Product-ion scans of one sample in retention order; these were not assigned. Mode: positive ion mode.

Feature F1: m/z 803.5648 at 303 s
120.0807 = 4
293.2038 = 6
323.2372 = 8
341.2457 = 100
342.2481 = 30
355.2596 = 9
359.2555 = 73
360.2612 = 13
373.2755 = 13
377.2671 = 9

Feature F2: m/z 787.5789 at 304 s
290.2111 = 4
344.2566 = 6
361.2842 = 60
362.2862 = 13
379.2935 = 100
380.2978 = 29
381.3065 = 6

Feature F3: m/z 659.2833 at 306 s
145.0311 = 14
164.0700 = 6
177.0525 = 100
178.0567 = 22
233.1560 = 7
326.1103 = 7
351.0855 = 12
379.2906 = 12
439.1852 = 7
656.4214 = 7

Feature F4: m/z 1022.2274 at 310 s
355.2598 = 11
373.2734 = 48
374.2748 = 9
391.2828 = 100
392.2889 = 29
613.2863 = 10
614.2937 = 6
817.5800 = 55
818.5813 = 30
819.5873 = 10

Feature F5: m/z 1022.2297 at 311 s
355.2630 = 14
373.2714 = 51
374.2792 = 8
375.2766 = 5
391.2834 = 100
392.2885 = 25
613.2872 = 10
817.5841 = 43
818.5877 = 23
819.5873 = 6

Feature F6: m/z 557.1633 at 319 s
121.1018 = 6
145.0277 = 17
169.0476 = 23
177.0538 = 100
178.0599 = 8
277.0960 = 6

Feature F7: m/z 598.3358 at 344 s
162.0548 = 94
163.0570 = 10
180.1018 = 100
181.1037 = 19
190.0484 = 30
208.0598 = 44
209.0631 = 6
303.1659 = 9
337.2504 = 14
462.2669 = 11

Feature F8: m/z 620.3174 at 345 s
230.0423 = 97
231.0417 = 30
313.1472 = 23
393.9695 = 26
476.0052 = 18
477.9894 = 34
484.2445 = 19
540.0076 = 100
558.0126 = 29
620.3190 = 35

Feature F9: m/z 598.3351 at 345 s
162.0544 = 100
163.0568 = 7
180.1017 = 55
181.1070 = 11
190.0491 = 34
208.0609 = 57
209.0596 = 7
227.1428 = 8
337.2526 = 15
462.2647 = 23

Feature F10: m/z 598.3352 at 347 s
162.0544 = 100
163.0586 = 13
180.1015 = 13
190.0499 = 56
191.0498 = 6
208.0598 = 80
209.0635 = 7
213.1605 = 5
337.2482 = 11
462.2677 = 12

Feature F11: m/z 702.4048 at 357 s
229.1519 = 13
287.1713 = 11
333.1794 = 100
334.1856 = 17
430.2335 = 9
446.2672 = 7
474.2504 = 8
475.2634 = 8
587.3458 = 8
699.5057 = 8

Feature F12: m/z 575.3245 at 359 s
149.1324 = 9
152.0685 = 9
183.1053 = 10
206.0915 = 10
229.1548 = 13
271.1778 = 100
272.1802 = 12
299.1761 = 40
319.1852 = 22
412.2573 = 13

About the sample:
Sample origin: Mus musculus
Acquired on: maXis 4G
Study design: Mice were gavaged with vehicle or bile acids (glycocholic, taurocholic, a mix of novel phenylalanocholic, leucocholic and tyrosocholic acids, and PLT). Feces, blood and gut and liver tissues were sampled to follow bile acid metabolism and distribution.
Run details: material: colon; extract: methanol-water (7:3); treatment: glycocholic acid gavage
Title: Bile acids gavage experiment
MassIVE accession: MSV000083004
